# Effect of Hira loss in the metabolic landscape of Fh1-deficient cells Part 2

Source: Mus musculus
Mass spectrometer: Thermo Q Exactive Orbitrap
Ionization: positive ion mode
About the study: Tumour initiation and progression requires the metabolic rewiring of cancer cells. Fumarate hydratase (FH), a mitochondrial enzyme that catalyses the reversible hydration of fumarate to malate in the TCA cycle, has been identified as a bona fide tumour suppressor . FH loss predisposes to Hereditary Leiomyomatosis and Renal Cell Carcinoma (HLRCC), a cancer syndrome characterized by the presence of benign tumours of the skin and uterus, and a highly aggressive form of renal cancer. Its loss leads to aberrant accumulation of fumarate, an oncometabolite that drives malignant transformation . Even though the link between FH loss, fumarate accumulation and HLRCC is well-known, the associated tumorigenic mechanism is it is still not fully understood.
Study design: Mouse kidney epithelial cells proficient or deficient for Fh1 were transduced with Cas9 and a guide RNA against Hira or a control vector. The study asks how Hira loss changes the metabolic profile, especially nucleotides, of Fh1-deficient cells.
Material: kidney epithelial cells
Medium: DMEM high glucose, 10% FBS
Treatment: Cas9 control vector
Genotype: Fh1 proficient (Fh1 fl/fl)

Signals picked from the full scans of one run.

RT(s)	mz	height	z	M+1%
107	332.005	2.7e5	-	-
107	165.076	2.3e5	-	-
107	128.071	2.3e5	-	-
107	344.034	1.9e5	-	-
107	193.095	1.6e5	-	-
107	182.102	1.5e5	-	-
107	101.071	1.5e5	-	-
107	294.155	1.4e5	-	-
107	176.092	1.4e5	-	-
107	168.069	1.3e5	-	-
107	348.028	1.2e5	-	-
108	102.128	1.3e6	-	-
108	98.984	6.0e5	-	-
108	144.982	5.1e5	-	-
108	167.093	3.0e5	-	-
108	111.067	2.6e5	-	-
108	139.050	2.1e5	-	-
108	162.076	1.5e5	-	-
108	254.159	1.4e5	-	-
108	170.092	1.2e5	-	-
110	157.170	3.9e5	-	-
110	203.103	3.7e5	-	-
110	111.117	3.4e5	-	-
110	146.980	2.5e5	-	-
110	112.087	1.8e5	-	-
111	423.183	9.2e5	1	17
111	141.113	9.1e5	-	-
111	212.106	6.0e5	-	-
111	215.094	3.5e5	-	-
111	74.096	2.9e5	-	-
111	100.112	2.8e5	-	-
111	212.109	2.5e5	-	-
111	132.066	2.3e5	-	-
111	120.065	1.8e5	-	-
111	172.110	1.3e5	-	-
111	227.139	1.2e5	-	-
112	445.165	1.1e6	1	14
112	129.139	3.6e5	-	-
112	95.060	2.7e5	-	-
112	203.223	2.1e5	-	-
112	511.377	1.9e5	-	-
112	212.127	1.9e5	-	-
112	316.162	1.4e5	-	-
112	405.172	1.3e5	-	-
113	250.051	5.8e5	-	-
113	656.252	3.5e5	1	28
113	216.066	2.8e5	-	-
113	171.076	2.8e5	-	-
113	212.009	2.0e5	-	-
113	173.128	1.9e5	-	-
113	275.103	1.6e5	-	-
113	427.154	1.2e5	-	-
113	112.112	1.2e5	-	-
113	130.159	1.2e5	-	-
113	256.059	1.2e5	-	-
115	326.378	7.4e5	1	23
115	236.073	2.2e5	-	-
115	212.033	1.2e5	-	-
116	212.078	2.9e5	-	-
117	253.154	4.8e5	-	-
117	261.144	4.2e5	-	-
117	141.066	3.6e5	-	-
118	212.182	1.2e5	-	-
120	174.992	1.9e5	-	-
120	398.262	1.7e5	-	-
120	283.175	1.4e5	-	-
121	134.027	1.6e5	-	-
121	332.331	1.5e5	-	-
121	208.133	1.4e5	-	-
122	98.984	5.3e5	-	-
122	219.097	1.7e5	-	-
123	114.055	2.3e5	-	-
123	186.132	1.8e5	-	-
125	328.997	1.4e5	-	-
126	212.112	1.3e5	-	-
128	128.953	1.6e5	-	-
140	347.170	2.7e5	-	-
142	276.196	4.8e5	1	23
146	305.159	1.4e5	-	-
149	329.160	1.6e5	-	-
150	401.248	2.7e5	-	-
150	526.431	1.5e5	-	-
151	264.124	1.3e5	-	-
151	104.107	1.3e5	-	-
152	257.149	4.3e5	-	-
152	431.198	3.5e5	-	-
152	404.236	3.3e5	-	-
152	288.150	2.3e5	-	-
152	272.258	1.6e5	-	-
152	198.185	1.2e5	-	-
152	565.362	1.2e5	-	-
152	424.363	1.2e5	-	-
154	114.091	1.0e6	-	-
154	313.176	9.1e5	-	-
154	476.306	8.3e5	1	23
154	136.022	4.4e5	-	-
154	438.379	1.8e5	-	-
154	388.197	1.7e5	-	-
154	336.180	1.2e5	-	-
154	724.526	1.1e5	-	-
